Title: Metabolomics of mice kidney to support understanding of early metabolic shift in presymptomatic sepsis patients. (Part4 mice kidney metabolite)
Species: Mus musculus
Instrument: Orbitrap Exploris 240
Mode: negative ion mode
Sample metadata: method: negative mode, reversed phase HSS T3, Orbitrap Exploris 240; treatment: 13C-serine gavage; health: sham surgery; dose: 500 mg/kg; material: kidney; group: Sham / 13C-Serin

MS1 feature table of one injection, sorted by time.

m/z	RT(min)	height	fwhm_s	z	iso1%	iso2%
350.185	6.74	5.6e4	3	-	-	-
364.188	6.74	4.0e4	6	-	-	-
384.250	6.74	4.0e4	3	-	-	-
243.135	6.75	1.2e5	3	-	-	-
452.238	6.75	1.2e5	3	-	-	-
492.196	6.75	9.6e4	6	1	28	-
374.222	6.75	9.1e4	3	-	-	-
401.241	6.75	8.2e4	5	-	-	-
215.093	6.75	6.9e4	3	-	-	-
414.180	6.75	6.2e4	3	-	-	-
158.082	6.75	4.4e4	7	-	-	-
412.049	6.77	3.2e5	3	1	18	27
168.989	6.77	1.2e5	3	-	-	-
391.149	6.77	1.1e5	5	-	-	-
402.021	6.77	9.4e4	3	-	-	-
447.149	6.77	8.8e4	3	-	-	-
345.143	6.77	8.1e4	3	-	-	-
377.080	6.77	6.8e4	3	-	-	-
604.299	6.77	6.7e4	3	2	58	-
404.017	6.77	5.3e4	3	-	-	-
399.261	6.77	4.7e4	8	-	-	-
212.979	6.77	4.6e4	3	-	-	-
756.361	6.78	1.3e5	3	2	81	-
533.223	6.78	1.2e5	3	-	-	-
360.193	6.78	1.1e5	3	-	-	-
159.066	6.78	8.4e4	4	-	-	-
271.929	6.78	5.8e4	47	-	-	-
413.131	6.78	4.8e4	3	-	-	-
482.225	6.78	4.6e4	4	-	-	-
115.076	6.79	4.9e4	3	-	-	-
513.254	6.80	2.1e5	3	1	23	-
435.239	6.80	9.0e4	3	-	-	-
462.257	6.80	6.1e4	3	-	-	-
243.890	6.81	1.1e5	65	-	-	-
364.201	6.81	7.9e4	3	-	-	-
461.089	6.81	6.3e4	3	-	-	-
392.219	6.81	5.5e4	3	-	-	-
245.887	6.81	4.2e4	35	-	-	-
465.185	6.81	4.2e4	3	-	-	-
837.458	6.82	6.8e4	3	2	85	-
670.342	6.82	6.4e4	3	-	-	-
271.064	6.82	6.0e4	2	-	-	-
485.223	6.82	5.1e4	4	-	-	-
451.061	6.82	4.1e4	3	-	-	-
314.209	6.83	1.7e5	3	-	-	-
428.202	6.83	6.5e4	3	-	-	-
171.103	6.83	4.2e4	4	-	-	-
412.049	6.84	2.9e5	5	1	23	28
903.496	6.84	1.2e5	3	2	107	-
204.070	6.84	1.0e5	3	-	-	-
555.319	6.84	9.6e4	3	-	-	-
331.036	6.84	8.7e4	3	-	-	-
402.020	6.84	8.3e4	4	1	29	58
499.239	6.84	7.8e4	3	-	-	-
236.979	6.84	7.7e4	4	-	-	-
377.041	6.84	7.4e4	3	-	-	-
377.081	6.84	6.8e4	4	-	-	-
472.228	6.84	6.7e4	3	-	-	-
515.233	6.84	5.9e4	4	-	-	-
170.082	6.84	5.8e4	3	-	-	-
367.013	6.84	5.7e4	3	-	-	-
379.081	6.84	4.4e4	3	-	-	-
545.225	6.84	4.3e4	7	-	-	-
338.963	6.84	4.1e4	2	-	-	-
300.193	6.86	1.2e5	3	-	-	-
230.140	6.86	7.8e4	3	-	-	-
529.250	6.86	7.2e4	5	-	-	-
345.143	6.86	5.3e4	5	-	-	-
506.275	6.87	2.1e5	3	-	-	-
533.294	6.87	1.5e5	3	-	-	-
470.299	6.87	9.6e4	3	-	-	-
357.948	6.87	8.9e4	3	-	-	-
401.241	6.87	8.1e4	3	-	-	-
516.304	6.87	8.0e4	3	-	-	-
415.256	6.87	7.9e4	3	-	-	-
311.943	6.87	7.3e4	3	-	-	-
301.914	6.87	6.2e4	3	-	-	-
347.919	6.87	6.0e4	3	-	-	-
217.108	6.88	2.1e5	3	-	-	-
413.131	6.88	4.3e4	4	-	-	-
703.869	6.89	2.8e5	3	2	62	-
584.235	6.89	4.7e4	5	-	-	-
347.134	6.89	4.7e4	3	-	-	-
289.141	6.90	2.7e5	3	-	-	-
357.128	6.90	2.5e5	3	-	-	-
243.135	6.90	1.6e5	4	-	-	-
357.214	6.90	1.1e5	5	-	-	-
371.230	6.90	8.5e4	5	-	-	-
501.197	6.90	7.6e4	3	-	-	-
330.204	6.90	7.2e4	5	-	-	-
198.114	6.90	6.6e4	3	-	-	-
405.214	6.90	6.6e4	4	-	-	-
856.935	6.90	6.4e4	3	-	-	-
279.112	6.90	6.0e4	3	-	-	-
387.204	6.90	5.1e4	3	-	-	-
556.274	6.91	1.8e5	3	-	-	-
642.334	6.91	1.3e5	2	-	-	-
564.318	6.91	7.3e4	3	-	-	-
131.071	6.91	6.5e4	9	-	-	-
311.140	6.92	2.4e5	3	-	-	-
617.316	6.92	2.0e5	3	-	-	-
174.056	6.92	1.2e5	3	-	-	-
650.814	6.92	8.8e4	3	-	-	-
348.193	6.93	1.1e5	3	-	-	-
358.198	6.93	9.8e4	4	-	-	-
626.352	6.93	7.4e4	3	-	-	-
430.160	6.93	4.9e4	3	-	-	-
102.934	6.93	4.7e4	9	-	-	-
762.384	6.94	1.3e5	3	1	47	-
201.113	6.94	1.2e5	3	-	-	-
274.166	6.94	8.3e4	3	-	-	-
152.978	6.94	5.3e4	50	-	-	-
660.842	6.95	2.3e5	3	2	69	-
384.175	6.95	1.9e5	3	-	-	-
683.845	6.95	1.1e5	3	2	93	-
839.421	6.95	9.7e4	3	2	52	-
333.178	6.95	8.9e4	3	-	-	-
164.035	6.95	7.0e4	3	-	-	-
653.801	6.95	5.9e4	3	1	36	-
306.159	6.95	5.8e4	3	-	-	-
565.322	6.97	8.5e4	3	-	-	-
378.203	6.97	8.0e4	3	-	-	-
506.212	6.97	7.4e4	3	-	-	-
429.236	6.97	6.7e4	3	-	-	-
514.325	6.97	6.6e4	3	-	-	-
428.197	6.97	6.3e4	3	-	-	-
487.306	6.97	5.5e4	3	-	-	-
497.335	6.97	5.0e4	3	-	-	-
362.209	6.97	4.1e4	5	-	-	-
449.254	6.98	3.1e5	3	-	-	-
476.273	6.98	2.1e5	3	-	-	-
413.277	6.98	2.0e5	3	-	-	-
459.283	6.98	2.0e5	3	1	29	-
245.096	6.98	1.5e5	3	-	-	-
280.952	6.98	1.2e5	5	-	-	-
349.150	6.98	1.1e5	3	-	-	-
242.140	6.98	1.0e5	3	-	-	-
451.250	6.98	7.7e4	3	-	-	-
472.260	6.98	7.5e4	3	-	-	-
458.212	6.98	4.3e4	8	-	-	-
563.234	6.98	4.2e4	3	-	-	-
406.235	6.98	4.0e4	5	-	-	-
236.093	6.99	1.7e5	3	-	-	-
344.219	6.99	5.8e4	7	-	-	-
684.358	7.00	1.9e5	3	1	25	-
199.043	7.00	1.3e5	3	-	-	-
303.135	7.00	1.0e5	3	-	-	-
318.192	7.00	9.6e4	3	-	-	-
127.076	7.00	8.0e4	3	-	-	-
378.217	7.00	7.8e4	3	-	-	-
334.177	7.00	7.5e4	3	-	-	-
752.336	7.00	7.5e4	3	2	76	-
74.025	7.00	7.2e4	3	-	-	-
317.020	7.00	6.8e4	3	-	-	-
196.025	7.00	5.9e4	3	-	-	-
272.023	7.00	5.5e4	3	-	-	-
405.235	7.00	5.4e4	3	-	-	-
726.405	7.00	4.1e4	3	-	-	-
456.233	7.01	3.2e5	3	1	23	-
244.985	7.01	2.0e5	4	-	-	-
180.989	7.01	1.1e5	4	-	-	-
350.151	7.01	5.3e4	3	-	-	-
503.180	7.02	9.3e4	3	-	-	-
443.288	7.02	7.8e4	3	-	-	-
529.249	7.02	7.3e4	3	-	-	-
519.207	7.02	6.7e4	3	-	-	-
425.163	7.02	5.1e4	3	-	-	-
204.067	7.03	6.3e4	3	-	-	-
161.850	7.03	5.1e4	3	-	-	-
157.087	7.04	7.3e4	3	-	-	-
334.036	7.04	5.9e4	3	-	-	-
374.211	7.04	5.9e4	4	-	-	-
102.934	7.04	5.4e4	19	-	-	-
488.205	7.04	4.5e4	2	-	-	-
557.331	7.05	1.6e5	3	-	-	-
822.404	7.05	7.6e4	3	-	-	-
812.377	7.05	5.1e4	3	-	-	-
559.242	7.05	4.0e4	3	-	-	-
217.108	7.06	1.3e5	3	-	-	-
182.989	7.06	7.4e4	7	-	-	-
487.306	7.06	7.4e4	3	-	-	-
285.080	7.06	6.3e4	3	-	-	-
565.323	7.06	5.4e4	2	-	-	-
497.335	7.06	4.9e4	3	-	-	-
514.325	7.08	8.4e4	3	-	-	-
230.986	7.09	9.1e4	3	-	-	-
255.087	7.09	8.6e4	3	-	-	-
470.298	7.09	5.6e4	3	-	-	-
755.395	7.09	5.5e4	3	-	-	-
144.045	7.10	2.2e5	3	-	-	-
561.254	7.10	1.0e5	3	-	-	-
483.238	7.10	6.9e4	3	-	-	-
378.203	7.10	5.2e4	4	-	-	-
261.134	7.11	2.6e5	3	-	-	-
227.093	7.11	2.4e5	3	1	11	-
184.098	7.11	5.7e4	3	-	-	-
642.334	7.12	6.7e4	3	-	-	-
564.317	7.12	4.7e4	4	-	-	-
541.281	7.13	2.1e5	3	1	32	-
568.299	7.13	1.7e5	3	1	28	-
843.902	7.13	1.4e5	3	2	113	-
505.303	7.13	1.3e5	3	-	-	-
564.287	7.13	1.0e5	3	-	-	-
551.309	7.13	7.8e4	2	-	-	-
200.129	7.13	4.1e4	3	-	-	-
213.015	7.14	5.2e4	5	-	-	-
253.145	7.14	4.6e4	3	-	-	-
197.963	7.15	1.2e5	80	-	-	-
101.981	7.15	5.9e4	69	-	-	-
356.255	7.16	9.5e4	7	1	19	-
498.330	7.16	8.5e4	3	-	-	-
470.249	7.16	4.3e4	7	-	-	-
216.124	7.18	2.0e5	3	-	-	-
832.427	7.18	1.7e5	3	2	103	-
376.224	7.18	1.3e5	3	-	-	-
195.103	7.18	5.9e4	3	-	-	-
529.250	7.18	4.5e4	3	-	-	-
239.093	7.19	3.2e5	3	1	13	-
398.191	7.19	7.0e4	3	-	-	-
141.092	7.19	5.1e4	3	-	-	-
151.113	7.19	4.3e4	3	-	-	-
789.344	7.20	1.1e5	3	1	54	-
372.214	7.20	9.4e4	5	-	-	-
721.357	7.20	8.5e4	3	1	41	-
738.347	7.20	6.5e4	3	-	-	-
486.207	7.20	5.1e4	4	-	-	-
527.270	7.20	5.1e4	6	-	-	-
375.166	7.22	4.4e4	5	-	-	-
294.982	7.23	4.1e4	3	-	-	-
271.119	7.23	4.1e4	4	-	-	-
211.098	7.24	2.7e5	4	1	15	-
183.005	7.24	1.2e5	3	-	-	-
360.239	7.24	9.2e4	3	-	-	-
597.326	7.24	7.4e4	3	-	-	-
167.108	7.24	7.2e4	4	-	-	-
129.976	7.24	6.4e4	23	-	-	-
185.082	7.25	1.3e5	4	-	-	-
249.032	7.25	1.0e5	3	-	-	-
390.159	7.25	9.7e4	3	-	-	-
484.153	7.25	7.9e4	3	-	-	-
390.240	7.25	7.5e4	3	1	24	-
611.414	7.26	2.9e5	3	1	30	-
299.935	7.26	2.4e5	3	-	-	-
301.931	7.26	9.1e4	3	-	-	-
243.124	7.26	5.5e4	13	-	-	-
270.020	7.28	1.9e5	2	-	-	-
247.963	7.28	5.4e4	3	-	-	-
299.096	7.28	5.4e4	3	-	-	-
305.013	7.28	4.4e4	3	-	-	-
339.956	7.29	2.0e5	3	1	21	-
125.097	7.29	1.6e5	3	-	-	-
241.039	7.29	1.6e5	3	-	-	-
332.020	7.29	1.4e5	3	-	-	-
209.080	7.29	1.1e5	3	-	-	-
571.296	7.29	9.0e4	3	-	-	-
287.022	7.29	7.7e4	3	-	-	-
321.991	7.29	6.1e4	3	-	-	-
224.028	7.29	5.6e4	3	-	-	-
503.309	7.29	4.9e4	3	-	-	-
318.041	7.29	4.4e4	3	-	-	-
186.114	7.30	2.4e5	4	1	8	-
493.280	7.30	4.4e4	3	-	-	-
255.070	7.31	6.1e4	3	-	-	-
155.071	7.31	4.6e4	3	-	-	-
348.051	7.32	1.5e5	3	-	-	-
555.301	7.32	9.4e4	3	-	-	-
338.023	7.32	8.3e4	3	-	-	-
503.251	7.32	7.7e4	3	-	-	-
477.286	7.32	5.6e4	3	-	-	-
487.314	7.32	5.4e4	3	-	-	-
362.030	7.32	4.7e4	4	-	-	-
441.308	7.32	4.3e4	2	-	-	-
402.261	7.33	1.1e5	3	-	-	-
356.255	7.33	1.1e5	3	-	-	-
392.232	7.33	8.4e4	3	-	-	-
470.249	7.33	5.5e4	3	-	-	-
271.166	7.33	5.1e4	3	-	-	-
145.087	7.34	6.3e4	3	-	-	-
759.878	7.34	5.7e4	3	-	-	-
303.145	7.35	5.1e4	3	-	-	-
214.145	7.36	2.5e5	3	-	-	-
255.124	7.37	4.4e4	4	-	-	-
236.096	7.39	3.2e5	3	-	-	-
199.098	7.39	1.6e5	3	1	13	-
255.062	7.39	1.0e5	3	-	-	-
357.196	7.39	9.6e4	3	-	-	-
371.255	7.39	8.6e4	3	-	-	-
155.108	7.39	5.1e4	5	-	-	-
259.119	7.39	4.2e4	3	-	-	-
684.413	7.40	1.7e5	3	1	45	-
241.039	7.40	9.9e4	3	-	-	-
241.073	7.40	8.4e4	3	-	-	-
224.027	7.40	4.7e4	3	-	-	-
287.198	7.41	3.2e5	3	-	-	-
688.425	7.41	2.9e5	3	1	36	-
385.961	7.41	1.3e5	3	-	-	-
185.082	7.41	1.3e5	3	-	-	-
554.392	7.43	9.5e4	3	-	-	-
210.077	7.43	7.3e4	3	-	-	-
102.934	7.43	5.8e4	11	-	-	-
243.171	7.44	4.9e4	3	-	-	-
251.129	7.44	4.4e4	3	-	-	-
299.026	7.45	2.3e5	3	1	21	11
415.954	7.46	5.1e4	3	-	-	-
431.030	7.46	4.7e4	3	-	-	-
152.035	7.46	4.3e4	3	-	-	-
386.230	7.49	1.5e5	3	-	-	-
500.223	7.49	1.0e5	3	-	-	-
432.235	7.49	5.7e4	3	-	-	-
165.979	7.50	2.1e5	3	-	-	-
159.103	7.50	6.3e4	3	-	-	-
213.113	7.51	8.8e4	3	-	-	-
168.103	7.51	7.0e4	3	-	-	-
112.988	7.51	5.7e4	5	-	-	-
225.150	7.52	1.2e5	3	-	-	-
271.155	7.53	2.2e5	3	-	-	-
269.085	7.53	6.6e4	3	-	-	-
185.118	7.54	1.1e5	3	-	-	-
294.065	7.54	8.6e4	3	-	-	-
404.186	7.54	7.5e4	3	-	-	-
228.160	7.55	3.2e5	3	-	-	-
188.951	7.55	6.2e4	3	-	-	-
190.949	7.55	5.2e4	3	-	-	-
144.962	7.55	4.6e4	3	-	-	-
417.213	7.57	9.5e4	4	1	17	-
257.176	7.57	6.2e4	3	-	-	-
250.976	7.58	2.4e5	3	-	-	-
134.988	7.58	1.2e5	3	-	-	-
152.035	7.58	7.8e4	3	-	-	-
287.150	7.58	7.0e4	3	-	-	-
345.155	7.59	1.2e5	3	-	-	-
251.096	7.63	5.3e4	3	-	-	-
221.082	7.64	7.7e4	4	-	-	-
682.401	7.65	7.3e4	3	-	-	-
227.129	7.66	7.4e4	5	-	-	-
403.953	7.66	6.4e4	10	-	-	-
133.907	7.66	5.7e4	7	-	-	-
325.166	7.66	4.1e4	3	-	-	-
431.229	7.67	2.1e5	3	1	24	-
413.191	7.67	5.9e4	3	-	-	-
329.085	7.69	1.2e5	3	-	-	-
415.234	7.69	4.4e4	3	-	-	-
373.045	7.69	4.3e4	6	-	-	-
316.875	7.70	6.7e4	94	-	-	-
387.099	7.72	1.7e5	3	-	-	-
173.118	7.72	7.1e4	6	-	-	-
199.134	7.73	1.7e5	3	-	-	-
405.943	7.73	8.1e4	3	-	-	-
299.044	7.73	7.2e4	5	-	-	-
315.058	7.73	6.6e4	4	-	-	-
429.050	7.73	6.2e4	3	-	-	-
223.028	7.73	5.5e4	3	-	-	-
281.027	7.74	1.5e5	3	-	-	-
298.047	7.74	1.4e5	4	-	-	-
295.155	7.74	4.8e4	4	-	-	-
348.220	7.75	6.3e4	3	-	-	-
471.837	7.75	5.5e4	72	-	-	-
416.207	7.76	9.9e4	3	-	-	-
676.797	7.77	6.3e4	46	-	-	-
462.877	7.78	1.2e5	30	-	-	-
253.145	7.78	9.8e4	3	-	-	-
459.980	7.79	1.7e5	3	-	-	-
219.952	7.79	1.0e5	12	-	-	-
193.087	7.80	1.0e5	3	-	-	-
542.822	7.80	9.1e4	80	-	-	-
610.809	7.80	5.7e4	37	-	-	-
129.976	7.81	1.1e5	88	-	-	-
669.749	7.81	4.3e4	16	-	-	-
381.987	7.82	3.1e5	3	-	-	-
451.969	7.82	1.5e5	3	-	-	-
371.958	7.82	1.4e5	3	-	-	-
363.924	7.82	1.3e5	3	-	-	-
355.029	7.82	1.2e5	3	-	-	-
370.003	7.82	1.2e5	3	-	-	-
321.982	7.82	1.2e5	3	-	-	-
427.989	7.82	1.0e5	3	-	-	-
400.972	7.82	9.6e4	3	-	-	-
173.118	7.82	7.7e4	4	-	-	-
447.980	7.82	7.1e4	3	-	-	-
239.060	7.82	6.5e4	3	-	-	-
598.854	7.84	5.5e4	29	-	-	-
260.916	7.84	5.0e4	10	-	-	-
396.891	7.85	1.0e5	71	-	-	-
147.947	7.85	7.5e4	75	-	-	-
223.901	7.85	6.2e4	14	-	-	-
355.158	7.85	6.2e4	7	-	-	-
309.857	7.85	4.8e4	12	-	-	-
426.829	7.85	4.2e4	74	-	-	-
114.949	7.85	4.0e4	67	-	-	-
229.145	7.86	9.8e4	3	-	-	-
385.163	7.86	6.9e4	17	-	-	-
284.878	7.86	6.2e4	7	-	-	-
601.762	7.86	6.0e4	68	-	-	-
476.831	7.86	5.9e4	51	-	-	-
384.935	7.86	5.9e4	76	-	-	-
688.752	7.87	6.3e4	67	-	-	-
476.776	7.88	1.3e5	96	-	-	-
315.181	7.89	8.8e4	3	-	-	-
226.966	7.89	8.7e4	84	-	-	-
420.251	7.90	1.7e5	3	-	-	-
